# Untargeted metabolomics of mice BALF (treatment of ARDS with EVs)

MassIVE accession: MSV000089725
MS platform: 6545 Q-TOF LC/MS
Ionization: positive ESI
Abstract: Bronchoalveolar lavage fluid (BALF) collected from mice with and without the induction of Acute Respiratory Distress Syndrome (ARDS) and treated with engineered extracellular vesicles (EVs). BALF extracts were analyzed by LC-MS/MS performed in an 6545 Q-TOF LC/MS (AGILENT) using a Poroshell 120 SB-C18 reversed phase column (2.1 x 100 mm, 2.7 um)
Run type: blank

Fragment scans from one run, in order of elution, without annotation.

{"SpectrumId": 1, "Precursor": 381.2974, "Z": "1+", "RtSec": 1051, "ms2": [[381.298,100],[89.061,82],[218.969,42],[195.122,37],[129.036,32],[277.256,29],[109.097,24],[364.176,23],[183.999,21],[325.253,20],[350.165,20],[317.140,19],[95.084,17],[311.237,16],[133.086,15],[307.245,15],[248.940,13],[223.144,13],[357.143,12],[325.059,12],[355.780,12],[195.100,11],[196.126,11],[312.275,11],[107.069,11],[72.086,11],[349.162,11],[90.059,10]]}

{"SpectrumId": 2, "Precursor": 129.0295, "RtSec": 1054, "ms2": [[129.030,100],[97.004,18],[100.932,18],[111.045,11],[101.063,9],[95.007,6],[109.022,6],[74.949,4],[72.937,3],[97.044,3]]}

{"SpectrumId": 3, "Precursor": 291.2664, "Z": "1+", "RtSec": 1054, "ms2": [[114.985,100],[161.059,81],[161.040,51],[149.090,44],[249.182,43],[177.123,17],[189.126,12],[115.033,5],[259.250,4]]}

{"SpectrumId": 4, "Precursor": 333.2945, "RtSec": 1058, "ms2": [[151.097,100],[283.211,10],[172.137,7],[57.068,7],[315.278,6],[300.945,6],[302.095,6],[288.211,4],[317.301,4],[314.181,2],[302.187,2],[279.227,2],[316.288,2],[316.104,2],[318.873,2],[301.107,1],[151.143,1]]}

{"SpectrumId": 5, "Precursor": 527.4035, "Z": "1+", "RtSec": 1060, "ms2": [[89.059,100],[133.086,99],[328.203,63],[177.113,59],[327.201,31],[159.078,20],[134.088,16],[247.059,16],[203.107,16],[57.068,15],[283.172,14],[163.059,13],[196.126,13],[185.135,13],[91.077,12],[439.288,12],[81.030,12],[239.145,10],[349.800,10],[495.114,9],[178.116,9],[284.182,8],[128.025,8],[90.061,8],[210.107,7],[383.812,6],[425.402,6],[356.796,6]]}

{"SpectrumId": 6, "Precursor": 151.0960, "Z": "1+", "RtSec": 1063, "ms2": [[84.960,100],[77.005,70],[101.005,55],[89.057,38],[86.963,26],[120.975,24],[88.999,17],[132.930,13],[77.039,6]]}

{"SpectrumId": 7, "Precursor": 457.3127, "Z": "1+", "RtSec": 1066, "ms2": [[439.291,100],[411.296,85],[439.414,17],[187.025,13],[365.239,12],[130.967,12],[84.081,12],[353.219,11],[425.436,10],[383.232,10],[193.123,10],[327.271,9],[369.249,8],[425.159,8],[114.981,8],[57.068,8],[119.049,8],[130.946,7],[101.043,7],[361.210,7],[425.390,7],[425.296,7],[101.059,7],[202.159,7],[85.099,6],[412.304,6],[281.265,6],[215.070,6]]}

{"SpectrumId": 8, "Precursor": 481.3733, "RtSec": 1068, "ms2": [[481.371,100],[449.340,14],[463.349,8],[449.301,3],[141.126,3],[465.371,3],[283.176,3],[335.194,2],[450.240,2],[465.318,2],[447.089,2],[447.328,2],[423.286,2],[449.244,2],[449.504,1],[225.122,1],[465.281,1],[458.776,1],[464.787,1],[449.811,1],[464.337,1],[465.184,1],[450.789,1],[449.960,1],[418.209,1]]}

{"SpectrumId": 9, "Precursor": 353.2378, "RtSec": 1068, "ms2": [[353.237,100],[321.210,27],[321.147,7],[305.018,6],[337.241,4],[322.213,3],[293.101,3],[337.799,3],[263.272,2],[297.301,2],[320.248,2],[335.109,2],[184.134,2],[335.327,2],[199.816,1],[211.092,1],[320.900,1],[344.740,1],[335.906,1],[306.985,1],[315.269,1],[322.043,1],[305.770,1],[330.083,1]]}

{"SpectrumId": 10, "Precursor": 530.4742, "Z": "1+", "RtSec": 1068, "ms2": [[530.475,100],[61.084,5],[467.072,4],[495.363,3],[499.337,2],[223.137,2],[301.053,2],[499.217,2],[340.796,2],[95.081,2],[315.267,2],[110.104,2],[498.385,2],[370.798,2],[152.046,2],[308.227,2],[466.228,2],[512.454,1],[314.280,1],[251.184,1],[474.404,1],[341.020,1],[488.809,1],[304.070,1],[387.082,1],[159.120,1],[113.059,1],[363.786,1]]}

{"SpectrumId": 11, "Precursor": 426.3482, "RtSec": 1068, "ms2": [[426.346,100],[339.344,11],[395.406,8],[379.145,3],[379.069,3],[410.250,2],[404.152,2],[410.786,1],[80.049,1],[283.284,1],[157.101,1],[370.279,1],[393.311,1],[379.969,1],[174.103,1],[411.234,1],[125.130,1],[353.323,1],[413.420,1],[391.227,1],[197.169,1],[173.023,1]]}

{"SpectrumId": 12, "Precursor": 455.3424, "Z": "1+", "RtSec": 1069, "ms2": [[423.289,100],[423.321,42],[302.672,38],[424.428,34],[297.136,27],[69.072,26],[446.808,26],[304.744,20],[405.277,20],[402.742,18],[391.266,18],[132.084,17],[86.044,17],[409.282,16],[125.020,15],[392.899,15],[129.001,15],[288.755,15],[114.977,14],[392.321,14],[435.277,14],[91.978,14],[213.093,13],[151.972,13],[199.079,12],[115.057,12],[373.251,12],[239.240,12]]}

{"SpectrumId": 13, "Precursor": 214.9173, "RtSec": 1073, "ms2": [[214.917,100],[183.135,10],[197.043,9],[182.898,7],[199.133,7],[111.116,6],[101.041,6],[197.171,5],[127.012,5],[84.959,4],[170.921,3],[101.058,1],[183.187,1]]}

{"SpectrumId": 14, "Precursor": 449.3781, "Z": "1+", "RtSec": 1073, "ms2": [[449.380,100],[68.977,37],[353.083,30],[440.351,29],[371.232,22],[426.152,20],[431.231,17],[385.241,16],[390.328,15],[417.234,14],[160.082,13],[403.308,12],[220.973,12],[277.077,11],[395.727,11],[384.099,10],[385.108,10],[241.086,9],[393.272,8],[318.873,8],[203.915,8],[321.255,7],[125.042,7],[354.087,7],[60.078,7],[360.320,7],[103.061,7],[375.272,6]]}

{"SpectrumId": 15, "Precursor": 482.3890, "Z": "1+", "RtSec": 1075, "ms2": [[391.268,100],[89.059,73],[133.085,62],[283.176,33],[138.987,21],[377.254,20],[409.272,16],[182.103,16],[177.109,15],[279.912,13],[464.347,13],[175.956,13],[207.984,12],[376.271,12],[139.986,12],[394.273,12],[447.329,11],[391.310,10],[111.115,10],[226.129,10],[239.152,9],[212.072,9],[419.179,9],[113.131,8],[418.296,8],[189.970,8],[362.256,8],[124.971,8]]}

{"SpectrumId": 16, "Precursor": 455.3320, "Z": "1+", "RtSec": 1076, "ms2": [[405.277,100],[455.338,65],[423.286,57],[423.319,40],[399.197,40],[275.033,38],[391.261,32],[85.099,29],[127.051,29],[242.156,27],[351.139,25],[133.103,25],[390.859,25],[242.918,25],[199.077,21],[367.251,20],[152.994,19],[365.807,19],[389.240,19],[437.278,18],[435.347,18],[71.083,17],[251.109,17],[346.007,17],[402.311,16],[297.134,16],[399.282,15],[255.962,15]]}

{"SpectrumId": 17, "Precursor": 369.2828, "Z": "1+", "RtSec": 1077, "ms2": [[337.115,100],[323.223,66],[99.060,65],[305.235,44],[337.261,42],[193.063,40],[119.050,40],[137.001,39],[97.047,38],[337.179,36],[137.955,28],[258.948,25],[131.053,24],[293.267,23],[104.948,23],[305.871,22],[369.280,22],[111.114,21],[183.117,21],[99.026,20],[358.808,19],[181.032,18],[297.902,18],[295.180,16],[216.977,16],[305.112,15],[337.202,15],[57.070,14]]}

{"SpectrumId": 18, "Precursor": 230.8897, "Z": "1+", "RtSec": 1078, "ms2": [[84.960,100],[156.889,66],[154.952,21],[129.053,16],[112.899,16],[132.963,13],[173.041,11],[55.056,10],[166.943,9],[172.932,9],[198.939,9],[168.917,9],[198.153,8],[166.965,8],[186.901,8],[212.946,8],[199.024,6],[130.911,4],[120.952,4],[104.951,3],[166.995,3],[160.984,3],[173.056,3],[125.138,2],[71.082,2],[139.996,2],[183.891,2],[199.135,2]]}

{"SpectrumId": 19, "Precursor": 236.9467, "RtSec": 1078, "ms2": [[236.949,100],[218.935,64],[204.996,42],[204.970,16],[170.938,16],[80.048,12],[162.093,12],[205.134,11],[205.103,6],[71.084,4],[199.204,3],[182.842,2]]}

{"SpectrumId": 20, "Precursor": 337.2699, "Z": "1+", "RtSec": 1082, "ms2": [[247.923,100],[305.232,78],[257.005,70],[273.996,60],[84.961,56],[71.087,54],[273.149,52],[304.939,47],[304.995,47],[312.919,44],[229.930,39],[257.944,38],[308.845,37],[301.100,36],[275.074,31],[305.203,28],[240.867,25],[272.095,25],[272.872,24],[97.097,24],[319.296,18],[313.079,17],[254.866,15],[255.802,15],[291.910,13],[313.147,12],[258.962,11],[268.923,9]]}

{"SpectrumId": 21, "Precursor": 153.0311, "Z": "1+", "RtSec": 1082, "ms2": [[88.953,100],[121.003,70],[90.996,24],[89.017,23],[105.009,22],[135.019,21],[91.033,19],[107.028,17],[84.959,16],[122.963,16],[94.997,16],[93.011,16],[119.007,11],[106.978,10],[75.001,9],[106.952,9],[121.041,6],[93.039,6],[102.998,6],[62.983,5],[107.084,4],[88.987,4],[65.040,4],[127.957,4],[105.091,2],[122.984,2],[107.052,2],[138.079,1]]}

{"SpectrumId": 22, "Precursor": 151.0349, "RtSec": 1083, "ms2": [[151.036,100],[118.986,50],[133.024,35],[86.954,13],[59.051,11],[116.983,5],[101.006,4],[94.901,3],[122.954,3],[73.929,3],[117.989,3],[120.990,2],[132.978,1],[103.946,1],[120.090,1],[132.954,1]]}

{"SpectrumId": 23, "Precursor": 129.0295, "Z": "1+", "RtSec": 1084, "ms2": [[97.003,100],[56.942,65],[79.014,21],[72.936,13],[76.999,13],[84.959,11],[115.012,6],[70.981,5],[72.045,5],[123.106,4],[109.023,4],[100.929,3],[100.952,3],[97.042,1],[56.976,1],[70.940,1]]}

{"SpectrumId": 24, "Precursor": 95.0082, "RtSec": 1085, "ms2": [[95.007,100],[85.990,32],[76.996,17],[92.993,12],[62.042,8],[60.986,6],[82.960,6],[72.992,5],[86.039,1],[86.023,1]]}

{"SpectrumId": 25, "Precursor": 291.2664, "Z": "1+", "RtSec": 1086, "ms2": [[84.960,100],[228.968,33],[197.868,32],[245.928,29],[212.920,28],[227.045,25],[235.119,24],[178.998,23],[227.923,23],[55.932,21],[248.952,20],[265.918,20],[105.035,19],[291.264,18],[228.037,16],[246.883,16],[259.028,16],[240.927,14],[146.935,13],[254.982,13],[226.894,12],[226.963,12],[202.865,12],[198.934,9],[258.969,9],[226.910,7],[230.922,7],[288.140,7]]}

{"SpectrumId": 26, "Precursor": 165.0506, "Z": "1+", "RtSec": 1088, "ms2": [[88.968,100],[100.932,75],[86.952,41],[56.942,40],[101.009,19],[68.982,12],[103.014,11],[133.023,7],[101.948,6],[88.913,6],[117.030,5],[147.041,5],[74.952,3],[132.901,3],[118.916,3],[84.960,3],[57.018,3],[132.958,2],[146.962,2],[72.935,2],[136.918,2],[134.910,2],[114.960,2],[118.940,2],[85.942,2],[89.004,2],[162.945,1],[84.927,1]]}

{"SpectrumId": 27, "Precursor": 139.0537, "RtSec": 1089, "ms2": [[139.055,100],[107.027,71],[121.045,32],[106.957,24],[121.005,11],[110.989,9],[83.084,6],[120.979,6],[74.932,6],[95.008,5],[91.033,4],[94.961,3],[132.961,2],[126.108,1],[95.027,1],[107.080,1]]}

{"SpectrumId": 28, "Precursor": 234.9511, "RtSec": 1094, "ms2": [[234.951,100],[209.936,20],[216.950,19],[216.939,17],[129.014,15],[202.964,14],[203.036,13],[203.057,12],[84.959,9],[203.951,8],[216.970,6],[88.952,5],[185.002,4],[218.103,4],[189.021,4],[129.042,3],[224.925,2],[209.989,1],[129.068,1],[84.998,1]]}

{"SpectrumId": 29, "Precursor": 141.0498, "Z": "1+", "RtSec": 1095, "ms2": [[79.013,100],[109.023,65],[76.998,59],[97.944,17],[87.956,16],[84.959,16],[52.940,15],[107.009,12],[96.926,10],[136.930,9],[123.008,7],[75.098,7],[108.973,6],[110.992,5],[70.978,5],[93.016,4],[68.929,4],[104.961,4],[83.017,3],[56.940,3],[122.946,2],[108.922,2],[89.101,2],[107.036,1]]}

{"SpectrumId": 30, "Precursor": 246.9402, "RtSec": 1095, "ms2": [[214.916,100],[246.937,37],[229.013,30],[214.990,18],[189.021,14],[84.958,10],[214.960,9],[182.950,9],[96.924,9],[118.919,8],[174.961,7],[182.995,6],[229.051,5],[212.929,4],[215.229,4],[188.980,3],[215.057,3],[196.954,3],[140.912,3],[172.858,2],[209.843,2],[221.815,2],[200.930,2],[196.929,2],[229.183,2]]}

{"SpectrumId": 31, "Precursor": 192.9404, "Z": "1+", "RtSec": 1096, "ms2": [[131.010,100],[84.959,66],[161.019,63],[99.962,16],[132.968,14],[114.966,13],[112.990,13],[192.938,11],[102.995,11],[105.008,11],[150.091,10],[147.006,10],[82.951,10],[70.062,10],[160.983,10],[128.965,9],[180.993,9],[130.013,9],[128.983,9],[116.961,9],[162.124,8],[81.951,7],[116.890,7],[148.953,7],[127.958,6],[162.966,5],[103.010,5],[58.958,5]]}

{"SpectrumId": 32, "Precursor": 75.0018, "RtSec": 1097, "ms2": [[75.001,100],[64.999,2]]}

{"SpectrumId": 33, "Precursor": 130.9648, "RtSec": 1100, "ms2": [[130.963,100],[84.959,84],[98.954,18],[86.972,18],[86.950,16],[102.995,12],[101.938,10],[54.946,9],[100.929,5],[56.962,4],[72.988,4],[97.058,1],[98.990,1],[84.999,1]]}

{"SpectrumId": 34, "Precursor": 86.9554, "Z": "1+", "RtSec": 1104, "ms2": [[56.942,100],[54.946,72],[86.954,59],[75.001,42],[69.931,37],[69.989,16],[69.954,3]]}

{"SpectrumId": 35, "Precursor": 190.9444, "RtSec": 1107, "ms2": [[190.946,100],[172.936,23],[127.003,13],[172.986,13],[174.931,10],[172.953,10],[84.960,10],[162.908,9],[155.877,8],[173.023,8],[163.013,6],[173.141,3],[174.029,3],[82.067,3],[148.911,3],[134.940,2],[144.977,2],[161.037,2],[158.990,2],[163.036,1],[174.956,1],[127.042,1],[98.010,1],[155.936,1]]}

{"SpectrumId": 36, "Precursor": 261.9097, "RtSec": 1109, "ms2": [[261.906,100],[230.889,76],[243.897,30],[217.902,19],[247.155,18],[245.931,12],[229.931,11],[236.932,10],[193.971,9],[186.898,8],[189.985,7],[228.967,7],[229.958,7],[224.120,6],[230.020,6],[245.896,4],[98.051,3],[230.948,3],[198.939,2],[230.072,2],[198.983,2],[245.978,1]]}

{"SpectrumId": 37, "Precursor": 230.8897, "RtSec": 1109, "ms2": [[230.889,100],[198.940,39],[198.986,33],[214.926,24],[221.950,19],[212.966,15],[212.989,12],[186.895,11],[199.014,7],[166.952,7],[198.915,5],[156.884,5],[221.977,3],[174.869,3],[108.886,2],[209.984,2],[180.972,1],[215.004,1]]}

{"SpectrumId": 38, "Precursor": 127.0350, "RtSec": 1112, "ms2": [[127.035,100],[95.008,17],[109.023,15],[98.936,13],[70.979,5],[79.011,5],[99.936,3],[93.013,3],[99.011,3],[71.929,2],[99.042,2],[76.997,2]]}

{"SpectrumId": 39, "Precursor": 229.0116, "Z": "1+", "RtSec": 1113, "ms2": [[84.959,100],[211.003,95],[128.895,60],[150.945,49],[154.892,47],[182.994,45],[210.881,35],[192.076,30],[206.915,30],[180.916,29],[118.921,28],[137.082,28],[178.975,26],[146.958,26],[146.099,24],[136.931,23],[162.979,23],[56.964,22],[151.913,21],[196.950,18],[153.903,17],[167.932,17],[151.165,16],[185.211,15],[166.916,15],[196.934,14],[168.901,13],[210.952,13]]}

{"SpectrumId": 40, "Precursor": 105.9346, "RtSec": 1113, "ms2": [[105.935,100],[73.944,45],[77.968,33],[55.934,16],[86.954,13],[77.018,11],[87.923,9],[84.956,6],[87.961,3],[86.975,1],[74.025,1],[78.000,1],[77.047,1],[63.931,1],[87.002,1]]}

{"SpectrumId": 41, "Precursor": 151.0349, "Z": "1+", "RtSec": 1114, "ms2": [[103.015,100],[86.956,55],[88.999,33],[133.024,31],[108.956,17],[73.003,13],[88.978,10],[60.987,10],[73.937,10],[83.976,9],[101.009,9],[119.007,8],[102.011,7],[84.957,7],[106.966,6],[100.932,5],[94.959,4],[105.092,4],[103.953,4],[87.044,3],[108.988,1]]}

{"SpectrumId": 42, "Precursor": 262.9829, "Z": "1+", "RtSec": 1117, "ms2": [[156.889,100],[84.960,69],[186.904,36],[212.943,28],[198.940,23],[230.884,20],[198.973,15],[222.878,14],[190.026,13],[239.168,12],[186.928,12],[226.964,12],[58.959,11],[216.935,11],[105.004,10],[185.009,10],[157.873,10],[215.903,10],[212.988,10],[220.900,7],[154.948,7],[141.883,7],[141.002,7],[244.965,7],[214.927,7],[188.904,6],[126.944,6],[196.946,6]]}

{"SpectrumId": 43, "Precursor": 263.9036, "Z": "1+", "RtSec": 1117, "ms2": [[157.874,100],[201.862,84],[231.953,67],[157.891,63],[201.943,43],[199.891,38],[84.959,37],[183.892,29],[155.948,25],[188.008,25],[201.902,24],[245.955,23],[173.939,23],[141.916,22],[217.089,18],[213.921,18],[209.883,18],[227.964,17],[169.911,17],[169.034,16],[148.955,14],[185.911,14],[199.013,12],[199.965,11],[202.059,11],[170.926,10],[218.887,8],[111.865,8]]}

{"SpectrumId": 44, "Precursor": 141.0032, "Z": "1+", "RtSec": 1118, "ms2": [[79.013,100],[76.997,67],[109.025,52],[108.978,30],[96.927,16],[99.928,16],[112.971,13],[82.960,13],[122.950,12],[96.077,11],[78.964,11],[107.006,11],[75.003,10],[78.983,8],[94.960,8],[64.936,7],[63.941,7],[84.959,6],[62.982,6],[120.952,5],[140.999,3],[77.030,3],[93.035,3],[91.032,3],[53.002,2],[138.991,2],[109.067,2],[79.103,2]]}

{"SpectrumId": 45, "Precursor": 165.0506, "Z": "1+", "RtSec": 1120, "ms2": [[88.968,100],[100.932,75],[56.942,53],[86.952,39],[68.982,21],[101.009,15],[103.013,11],[102.941,10],[133.026,7],[55.934,6],[117.030,6],[132.958,5],[132.902,5],[147.038,4],[73.004,4],[98.946,4],[116.994,4],[74.951,3],[130.942,3],[119.007,3],[159.031,3],[88.997,3],[84.958,2],[101.937,2],[88.947,2],[102.970,2],[131.943,2],[146.957,2]]}

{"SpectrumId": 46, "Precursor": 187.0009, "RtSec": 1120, "ms2": [[187.002,100],[155.002,14],[168.998,13],[154.975,12],[159.003,10],[155.028,10],[150.990,4],[158.984,3]]}

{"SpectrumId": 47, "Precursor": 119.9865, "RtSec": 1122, "ms2": [[102.009,100],[104.963,73],[89.939,40],[102.040,36],[72.936,30],[109.950,23],[87.923,22],[88.953,21],[87.985,18],[71.927,18],[55.936,17],[96.977,15],[87.961,15],[102.943,12],[89.970,9],[85.946,8],[102.060,4],[109.973,3],[105.002,1]]}

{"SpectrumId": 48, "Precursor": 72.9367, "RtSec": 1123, "ms2": [[72.937,100],[58.442,17],[60.985,16],[58.967,8]]}

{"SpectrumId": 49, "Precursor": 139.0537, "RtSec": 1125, "ms2": [[139.053,100],[107.028,37],[121.043,28],[121.007,21],[121.016,16],[120.979,15],[122.981,14],[122.959,12],[84.962,11],[106.968,9],[102.971,8],[74.929,8],[106.941,6],[108.971,6],[115.972,6],[110.996,6],[82.940,5],[80.943,5],[75.000,4],[110.952,2],[108.940,2],[108.954,2],[110.930,2],[103.000,1],[107.134,1],[89.043,1]]}

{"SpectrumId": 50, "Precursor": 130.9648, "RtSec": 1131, "ms2": [[130.964,100],[84.959,67],[86.972,15],[86.955,7],[102.999,6],[100.931,3],[98.956,2],[70.979,2],[102.928,1],[84.995,1]]}

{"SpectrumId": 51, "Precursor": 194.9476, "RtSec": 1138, "ms2": [[130.964,100],[162.993,92],[116.986,56],[176.968,46],[162.950,23],[69.033,18],[163.978,17],[149.000,12],[149.012,11],[84.958,10],[178.941,10],[148.956,9],[166.916,9],[121.009,8],[131.074,7],[88.976,7],[166.899,6],[176.915,6],[165.884,5],[163.050,2],[84.973,2],[177.027,2],[131.017,1],[166.942,1]]}
